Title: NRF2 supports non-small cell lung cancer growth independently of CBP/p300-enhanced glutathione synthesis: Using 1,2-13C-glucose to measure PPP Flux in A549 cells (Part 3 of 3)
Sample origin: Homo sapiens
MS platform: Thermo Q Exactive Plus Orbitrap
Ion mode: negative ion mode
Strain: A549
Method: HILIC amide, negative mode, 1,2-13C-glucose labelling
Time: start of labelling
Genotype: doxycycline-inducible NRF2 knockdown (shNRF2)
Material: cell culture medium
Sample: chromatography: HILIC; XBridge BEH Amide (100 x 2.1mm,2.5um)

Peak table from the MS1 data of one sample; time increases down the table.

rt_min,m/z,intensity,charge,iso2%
5.63,110.035,2.1e5,-,-
5.63,148.051,1.8e5,-,-
5.63,132.056,1.5e5,-,-
5.63,107.035,1.4e5,-,-
5.63,105.045,1.2e5,-,-
5.63,130.040,1.2e5,-,-
5.63,120.056,1.1e5,-,-
5.63,121.040,1.0e5,-,-
5.63,155.007,9.8e4,-,-
5.63,163.062,9.8e4,-,-
5.63,150.066,9.4e4,-,-
5.63,118.040,8.1e4,-,-
5.63,169.061,7.2e4,-,-
5.64,217.011,1.0e5,-,-
5.64,123.055,1.4e5,-,-
5.64,138.066,8.2e4,-,-
5.65,65.013,1.2e6,-,-
5.66,138.042,1.0e5,-,-
5.66,511.425,8.4e4,-,-
5.66,155.063,7.2e4,-,-
5.66,175.061,7.1e4,-,-
5.67,374.992,3.8e5,-,-
5.67,134.046,2.7e5,-,-
5.68,282.796,7.3e4,-,-
5.68,65.997,8.0e4,-,-
5.69,125.899,1.7e5,-,-
5.69,135.944,6.6e5,-,-
5.70,109.039,5.7e5,-,-
5.70,124.050,1.9e5,-,-
5.70,107.043,9.6e4,-,-
5.70,68.013,9.0e5,-,-
5.70,98.023,5.5e5,-,-
5.70,97.039,3.2e5,-,-
5.70,92.024,2.3e5,-,-
5.70,122.035,2.2e5,-,-
5.70,136.050,2.0e5,-,-
5.70,107.024,1.8e5,-,-
5.70,125.034,1.7e5,-,-
5.70,108.019,1.0e5,-,-
5.70,127.050,9.5e4,-,-
5.70,169.876,9.4e4,-,-
5.70,140.045,9.2e4,-,-
5.70,84.008,7.1e4,-,-
5.72,134.035,1.7e5,-,-
5.72,121.040,1.2e5,-,-
5.72,288.040,7.2e4,-,-
5.73,155.063,7.6e4,-,-
5.73,115.039,4.8e5,-,-
5.73,116.933,2.9e5,-,-
5.73,248.987,8.1e4,-,-
5.73,155.007,7.4e4,-,-
5.74,65.013,1.2e6,-,-
5.75,217.011,8.0e4,-,-
5.76,125.899,1.7e5,-,-
5.76,60.019,2.0e5,-,-
5.76,139.050,9.1e4,-,-
5.77,135.944,5.8e5,-,-
5.77,116.933,2.8e5,-,-
5.78,125.899,2.0e5,-,-
5.78,217.011,9.9e4,-,-
5.79,94.979,8.9e5,-,-
5.80,116.933,3.1e5,-,-
5.81,169.877,1.4e5,-,-
5.81,94.979,8.6e5,-,-
5.82,125.899,1.6e5,-,-
5.82,121.039,9.3e4,-,-
5.82,94.029,7.9e4,-,-
5.84,148.051,1.4e5,-,-
5.85,65.013,1.1e6,-,-
5.85,125.899,2.2e5,1,-
5.87,155.063,7.5e4,-,-
5.88,61.019,1.4e5,-,-
5.88,121.029,2.9e5,1,-
5.88,217.011,1.1e5,-,-
5.89,116.933,2.9e5,-,-
5.89,125.899,1.8e5,-,-
5.89,383.066,7.9e4,-,-
5.89,155.007,7.9e4,-,-
5.91,169.876,1.3e5,-,-
5.91,217.011,1.0e5,-,-
5.92,159.938,1.0e5,-,-
5.92,496.160,6.8e4,-,-
5.94,65.013,1.0e6,-,-
5.94,125.899,2.3e5,-,-
5.94,186.076,1.2e5,-,-
5.94,155.007,8.4e4,-,-
5.95,123.901,6.0e5,-,-
5.95,469.160,9.2e4,-,-
5.95,217.011,8.7e4,-,-
5.96,217.011,9.5e4,-,-
5.97,155.063,6.9e4,-,-
5.99,173.103,2.1e5,-,-
5.99,169.876,1.2e5,-,-
5.99,125.899,1.7e5,-,-
6.00,94.979,7.8e5,-,-
6.00,119.024,9.8e4,-,-
6.02,134.035,1.5e5,-,-
6.02,148.051,1.3e5,-,-
6.04,135.944,5.9e5,-,-
6.04,116.933,3.0e5,-,-
6.04,248.986,7.5e4,-,-
6.04,84.027,7.1e4,-,-
6.05,110.023,7.6e4,-,-
6.07,135.944,7.2e5,-,-
6.07,116.933,2.7e5,-,-
6.07,137.026,7.1e4,-,-
6.08,217.011,1.0e5,-,-
6.08,125.899,1.7e5,-,-
6.08,60.031,1.4e5,-,-
6.08,155.063,7.6e4,-,-
6.09,60.019,1.8e5,-,-
6.09,102.018,1.7e5,-,-
6.09,65.997,7.5e4,-,-
6.09,68.013,5.9e5,-,-
6.09,95.024,2.2e5,-,-
6.09,92.024,2.1e5,-,-
6.09,136.050,1.8e5,-,-
6.09,118.040,7.3e4,-,-
6.09,164.046,7.2e4,-,-
6.09,150.066,7.0e4,-,-
6.10,135.944,8.3e5,-,-
6.10,107.043,7.3e4,-,-
6.10,282.545,8.5e4,-,-
6.11,116.933,3.1e5,-,-
6.11,383.066,1.2e5,-,-
6.11,121.040,1.1e5,-,-
6.11,99.019,1.5e5,-,-
6.11,138.042,9.2e4,-,-
6.12,98.023,6.2e5,-,-
6.12,122.035,1.9e5,-,-
6.12,114.018,1.2e5,-,-
6.12,108.019,1.2e5,-,-
6.12,217.011,9.1e4,-,-
6.13,125.899,1.4e5,-,-
6.13,135.944,1.0e6,-,-
6.13,95.951,3.0e5,-,-
6.14,217.011,1.2e5,-,-
6.14,282.795,7.8e4,-,-
6.14,383.568,7.7e4,-,-
6.15,76.969,1.1e5,-,-
6.15,155.063,7.7e4,-,-
6.15,381.881,7.6e4,-,-
6.16,116.968,6.9e4,-,-
6.17,116.933,3.1e5,-,-
6.17,383.066,1.3e5,-,-
6.17,135.944,1.0e6,-,-
6.18,383.317,1.1e5,-,-
6.18,107.024,1.7e5,-,-
6.18,125.899,1.6e5,-,-
6.18,116.923,7.1e4,-,-
6.18,113.034,1.3e5,-,-
6.18,85.003,8.9e4,-,-
6.18,152.045,7.6e4,-,-
6.18,84.008,6.8e4,-,-
6.19,135.944,1.1e6,-,-
6.20,116.933,3.8e5,-,-
6.20,125.899,1.5e5,-,-
6.20,154.939,8.9e4,-,-
6.20,116.886,7.5e4,-,-
6.21,155.045,9.2e4,-,-
6.22,112.954,2.5e5,-,-
6.23,135.944,1.1e6,-,-
6.23,94.979,1.0e6,-,-
6.23,134.046,3.0e5,-,-
6.23,169.876,1.1e5,-,-
6.23,116.034,1.4e5,-,-
6.24,65.013,8.9e5,-,-
6.24,132.867,6.8e4,-,-
6.24,125.899,1.6e5,-,-
6.25,155.063,8.7e4,-,-
6.25,116.968,7.3e4,-,-
6.25,377.062,2.6e5,-,-
6.26,61.971,1.6e5,-,-
6.27,135.944,1.1e6,1,-
6.28,116.933,3.7e5,-,-
6.28,125.899,1.6e5,-,-
6.28,113.023,6.8e4,-,-
6.29,94.979,1.0e6,-,-
6.29,60.031,1.4e5,-,-
6.29,383.317,1.3e5,-,-
6.29,155.007,9.3e4,-,-
6.29,155.063,8.3e4,-,-
6.30,60.019,2.0e5,-,-
6.30,61.019,1.5e5,-,-
6.31,135.944,1.0e6,-,-
6.31,384.389,9.8e4,-,-
6.31,125.899,1.5e5,-,-
6.32,155.008,9.6e4,-,-
6.32,117.018,3.1e5,-,-
6.32,137.035,1.2e5,-,-
6.32,123.019,6.9e4,-,-
6.33,68.013,5.1e5,-,-
6.33,113.034,1.4e5,-,-
6.33,217.011,1.3e5,-,-
6.33,84.008,7.2e4,-,-
6.33,116.933,3.6e5,-,-
6.33,125.899,1.3e5,-,-
6.35,164.512,6.9e4,-,-
6.35,107.024,1.8e5,-,-
6.35,108.019,9.3e4,-,-
6.36,125.898,1.5e5,-,-
6.36,155.064,7.1e4,-,-
6.37,135.944,1.2e6,1,-
6.37,164.011,2.9e5,-,-
6.37,155.007,7.1e4,-,-
6.37,159.102,7.0e4,-,-
6.39,94.979,1.1e6,-,-
6.40,217.011,1.6e5,-,-
6.41,248.986,7.1e4,-,-
6.41,94.979,1.0e6,-,-
6.41,377.731,8.8e4,-,-
6.41,155.063,8.5e4,-,-
6.41,116.968,8.7e4,-,-
6.42,103.002,1.1e5,-,-
6.42,86.023,9.0e4,-,-
6.42,511.425,7.4e4,-,-
6.44,125.899,1.9e5,-,-
6.44,99.924,1.2e5,-,-
6.45,154.938,9.6e4,-,-
6.45,155.008,9.3e4,-,-
6.45,116.886,8.8e4,-,-
6.46,243.368,6.8e4,-,-
6.47,384.724,7.9e4,-,-
6.47,125.898,1.4e5,-,-
6.48,217.011,1.1e5,-,-
6.49,116.933,3.9e5,-,-
6.49,94.979,1.2e6,-,-
6.49,365.054,2.4e5,-,-
6.49,60.019,2.1e5,-,-
6.49,125.899,1.9e5,-,-
6.50,76.969,1.3e5,-,-
6.50,154.994,1.2e5,-,-
6.50,282.795,7.4e4,-,-
6.50,116.923,8.4e4,-,-
6.51,135.944,1.2e6,-,-
6.51,238.950,7.1e4,-,-
6.52,68.013,3.9e5,-,-
6.52,384.389,8.1e4,-,-
6.52,328.959,6.8e4,-,-
6.52,94.979,9.8e5,-,-
6.52,116.923,7.2e4,-,-
6.54,125.899,1.7e5,-,-
6.54,137.026,7.6e4,-,-
6.55,217.011,1.4e5,-,-
6.55,168.980,7.0e4,-,-
6.56,106.040,7.5e5,-,-
6.56,68.013,5.1e5,-,-
6.56,75.007,3.5e5,-,-
6.56,102.018,1.2e5,-,-
6.56,127.050,9.2e4,-,-
6.56,138.042,7.6e4,-,-
6.57,154.993,1.1e5,-,-
6.57,169.876,1.0e5,-,-
6.58,141.029,7.0e4,-,-
6.59,94.979,1.2e6,-,-
6.59,383.066,1.1e5,-,-
6.59,137.026,8.7e4,-,-
6.59,155.009,7.6e4,-,-
6.59,154.993,1.3e5,-,-
6.59,116.968,9.9e4,-,-
6.59,155.063,9.9e4,-,-
6.59,116.923,8.4e4,-,-
6.59,116.924,7.1e4,-,-
6.59,189.076,6.8e4,-,-
6.60,377.062,3.0e5,-,-
6.60,125.899,1.7e5,-,-
6.60,106.040,3.8e5,-,-
6.60,68.013,3.7e5,-,-
6.60,129.055,3.6e5,-,-
6.61,116.933,3.8e5,-,-
6.61,143.990,7.5e4,-,-
6.62,60.001,1.4e5,-,-
6.62,155.007,1.1e5,-,-
6.62,172.965,7.1e4,-,-
6.63,154.938,1.0e5,-,-
6.63,68.013,3.9e5,-,-
6.63,329.030,1.4e5,-,-
6.63,365.556,1.0e5,-,-
6.63,128.034,9.8e4,-,-
6.64,511.091,7.6e4,-,-
6.64,384.389,6.9e4,-,-
6.64,60.019,2.2e5,-,-
6.64,120.021,1.1e5,-,-
6.64,136.990,5.3e5,-,-
6.64,243.033,1.6e5,-,-
6.65,68.013,6.1e5,-,-
6.65,98.023,5.9e5,-,-
6.65,125.034,1.4e5,-,-
6.65,92.024,1.2e5,-,-
6.65,88.987,1.0e5,-,-
6.67,155.064,1.1e5,-,-
6.67,116.968,9.4e4,-,-
6.68,76.969,1.4e5,-,-
6.68,135.944,1.2e6,-,-
6.68,282.545,1.2e5,-,-
6.68,116.923,9.9e4,-,-
6.68,172.949,7.9e4,-,-
6.68,169.876,7.7e4,-,-
6.68,172.884,7.1e4,-,-
6.68,142.016,1.5e5,-,-
6.69,125.899,2.2e5,-,-
6.69,243.368,8.0e4,-,-
6.69,364.562,7.2e4,-,-
6.70,217.011,1.3e5,-,-
6.71,68.013,3.5e5,-,-
6.71,106.040,2.1e5,-,-
6.71,155.007,1.1e5,-,-
6.72,155.063,1.1e5,-,-
6.72,173.031,6.8e4,-,-
6.72,116.968,1.0e5,-,-
6.73,60.031,1.3e5,-,-
6.73,147.029,1.2e5,-,-
6.74,169.876,7.3e4,-,-
6.74,125.899,1.7e5,-,-
6.74,377.396,1.7e5,-,-
6.75,136.947,7.6e4,-,-
6.75,172.884,7.3e4,-,-
6.75,217.011,1.1e5,-,-
6.76,125.899,2.0e5,-,-
6.76,60.001,1.4e5,-,-
6.78,95.980,7.4e4,-,-
6.78,384.389,6.9e4,3,-
6.78,282.795,8.1e4,-,-
6.79,316.927,7.8e4,-,-
6.81,125.899,2.0e5,-,-
6.81,172.965,7.9e4,-,-
6.83,99.924,1.4e5,-,-
6.83,123.901,5.5e5,-,-
6.83,433.955,7.2e4,-,-
6.84,155.063,1.1e5,-,-
6.84,116.968,1.0e5,-,-
6.84,173.030,8.0e4,-,-
6.85,125.899,1.6e5,-,-
6.85,116.923,9.0e4,-,-
6.86,169.876,9.5e4,-,-
6.86,155.007,1.2e5,-,-
6.87,328.046,8.6e4,-,-
6.87,282.795,6.8e4,-,-
6.87,383.066,9.2e4,-,-
6.87,116.923,8.7e4,-,-
6.87,125.899,1.9e5,-,-
6.88,60.019,2.2e5,-,-
6.89,155.007,1.0e5,-,-
6.89,243.368,7.7e4,-,-
6.89,60.001,1.5e5,-,-
6.89,76.969,1.3e5,-,-
6.89,60.014,9.4e4,-,-
6.90,154.938,1.1e5,-,-
6.90,172.883,7.8e4,-,-
6.90,116.933,3.8e5,-,-
6.90,377.731,8.8e4,-,-
6.90,172.964,8.2e4,-,-
6.91,125.899,1.8e5,-,-
6.91,116.886,1.0e5,-,-
6.91,137.026,8.9e4,-,-
6.91,217.011,1.1e5,-,-
6.92,125.899,1.6e5,-,-
6.93,155.063,1.1e5,-,-
6.93,325.311,7.5e4,-,-
6.93,116.933,3.2e5,-,-
6.93,173.030,7.7e4,-,-
6.94,60.031,1.4e5,-,-
6.94,172.964,8.0e4,-,-
6.94,116.923,9.0e4,-,-
6.95,60.019,2.4e5,-,-
6.96,116.932,9.0e4,-,-
6.96,377.731,7.3e4,-,-
6.96,172.965,8.9e4,-,-
6.96,169.876,7.8e4,-,-
6.96,95.980,7.6e4,-,-
6.97,76.969,1.4e5,-,-
6.97,116.933,3.3e5,-,-
6.97,116.968,1.0e5,-,-
6.98,116.923,9.1e4,-,-
6.99,137.939,5.7e5,-,-
6.99,125.899,1.6e5,-,-
6.99,383.317,8.8e4,-,-
6.99,134.046,6.7e5,-,-
6.99,116.924,7.7e4,-,-
7.00,121.029,3.7e5,-,-
7.00,116.886,1.0e5,-,-
7.01,217.011,1.4e5,-,-
7.01,154.938,1.1e5,-,-
7.01,124.039,7.9e4,-,-
7.01,172.884,7.8e4,-,-
7.01,207.033,7.4e4,-,-
7.02,172.965,7.8e4,-,-
7.02,243.368,6.9e4,-,-
7.03,116.923,9.2e4,-,-
7.04,125.899,1.5e5,-,-
7.04,155.063,1.2e5,-,-
7.04,137.026,9.7e4,-,-
7.04,169.876,9.0e4,-,-
7.04,172.061,7.4e4,-,-
7.06,217.011,1.4e5,-,-
7.07,154.940,1.0e5,-,-
7.07,383.066,1.3e5,-,-
7.07,384.389,8.0e4,-,-
7.08,155.946,1.9e5,-,-
7.08,116.968,1.1e5,-,-
